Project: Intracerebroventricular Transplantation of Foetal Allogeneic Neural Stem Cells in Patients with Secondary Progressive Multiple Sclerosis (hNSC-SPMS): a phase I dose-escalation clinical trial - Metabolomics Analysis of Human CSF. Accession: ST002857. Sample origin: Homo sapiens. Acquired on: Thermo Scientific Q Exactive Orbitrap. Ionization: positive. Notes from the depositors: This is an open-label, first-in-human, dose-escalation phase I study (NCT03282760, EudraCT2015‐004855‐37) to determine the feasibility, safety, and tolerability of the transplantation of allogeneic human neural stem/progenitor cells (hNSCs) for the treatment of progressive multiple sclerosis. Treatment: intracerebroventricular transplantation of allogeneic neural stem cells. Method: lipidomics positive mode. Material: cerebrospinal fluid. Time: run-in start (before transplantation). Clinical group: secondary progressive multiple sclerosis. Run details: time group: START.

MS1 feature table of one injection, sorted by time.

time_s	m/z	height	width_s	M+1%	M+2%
11	344.984	1.5e5	7	-	-
12	181.008	2.2e5	9	-	-
12	185.128	2.0e5	7	-	-
12	221.913	1.9e5	9	-	-
12	306.906	1.9e5	9	-	-
13	288.980	2.6e5	11	-	-
13	445.875	2.5e5	10	-	-
13	502.747	2.5e5	11	-	-
13	584.749	2.4e5	10	-	-
13	320.858	2.3e5	10	-	-
13	380.813	2.1e5	11	-	-
13	187.058	1.8e5	7	-	-
13	240.852	1.5e5	7	-	-
13	667.839	1.5e5	7	-	-
14	414.728	2.6e5	7	-	-
14	470.689	2.0e5	6	-	-
16	714.614	2.4e5	7	-	-
16	258.980	2.4e5	7	-	-
16	316.939	2.4e5	7	-	-
16	852.579	2.2e5	7	-	-
16	214.836	1.8e5	7	-	-
16	378.842	1.5e5	7	-	-
17	248.999	2.6e5	9	-	-
17	472.885	2.6e5	7	-	-
17	898.671	2.5e5	6	-	-
17	710.620	2.4e5	7	-	-
17	762.703	2.3e5	6	-	-
17	518.804	2.2e5	7	-	-
17	820.663	2.1e5	6	-	-
17	738.658	2.1e5	7	-	-
17	924.712	2.1e5	7	-	-
17	532.840	2.1e5	7	-	-
17	252.917	2.0e5	7	-	-
17	876.623	2.0e5	6	-	-
17	862.760	1.8e5	7	-	-
17	448.840	1.8e5	7	-	-
17	576.762	1.7e5	6	-	-
17	554.888	1.7e5	9	-	-
17	516.807	1.7e5	7	-	-
17	448.867	1.7e5	12	-	-
17	438.798	1.6e5	6	-	-
17	334.920	1.5e5	7	-	-
18	946.759	2.5e5	7	-	-
18	890.798	2.4e5	9	-	-
18	540.851	2.4e5	10	-	-
18	948.757	2.3e5	6	-	-
18	886.804	2.2e5	9	-	-
18	498.926	2.2e5	7	-	-
18	414.926	2.1e5	9	-	-
18	318.861	2.1e5	10	-	-
18	600.807	2.0e5	7	-	-
18	506.825	2.0e5	11	-	-
18	356.967	1.9e5	6	-	-
18	217.105	1.9e5	47	-	-
18	165.014	1.8e5	14	-	-
19	634.919	2.6e5	9	-	-
19	994.848	2.5e5	7	-	-
19	331.003	2.4e5	33	-	-
19	666.753	2.3e5	9	-	-
19	482.913	2.2e5	10	-	-
19	774.881	2.2e5	9	-	-
19	402.887	2.2e5	10	-	-
19	624.852	2.1e5	9	-	-
19	622.853	2.1e5	7	-	-
19	748.757	1.9e5	9	-	-
19	528.788	1.9e5	10	-	-
19	506.911	1.8e5	5	-	-
19	484.864	1.8e5	10	-	-
19	482.867	1.8e5	10	-	-
19	588.828	1.6e5	9	-	-
19	217.006	1.4e5	11	-	-
21	646.896	2.5e5	5	-	-
21	426.931	2.5e5	5	-	-
21	384.832	2.5e5	11	-	-
21	602.977	2.3e5	9	-	-
21	386.829	2.2e5	11	-	-
21	555.000	2.2e5	6	-	-
21	688.800	2.0e5	9	-	-
21	566.893	1.9e5	10	-	-
21	342.931	1.8e5	10	-	-
21	381.012	1.8e5	4	-	-
21	530.956	1.8e5	5	-	-
21	709.023	1.8e5	7	-	-
21	413.005	1.4e5	6	-	-
21	495.008	1.2e5	7	-	-
22	395.028	2.6e5	6	-	-
22	228.022	2.6e5	7	-	-
22	805.042	2.6e5	5	-	-
22	948.983	2.5e5	6	-	-
22	702.892	2.4e5	5	-	-
22	452.986	2.2e5	11	-	-
22	530.898	2.1e5	5	-	-
22	530.873	2.1e5	5	-	-
22	184.977	1.9e5	5	-	-
22	612.901	1.8e5	4	-	-
22	664.998	1.7e5	8	-	-
22	244.871	1.3e5	5	-	-
23	191.077	2.6e5	9	-	-
23	726.936	2.6e5	5	-	-
23	554.942	2.5e5	6	-	-
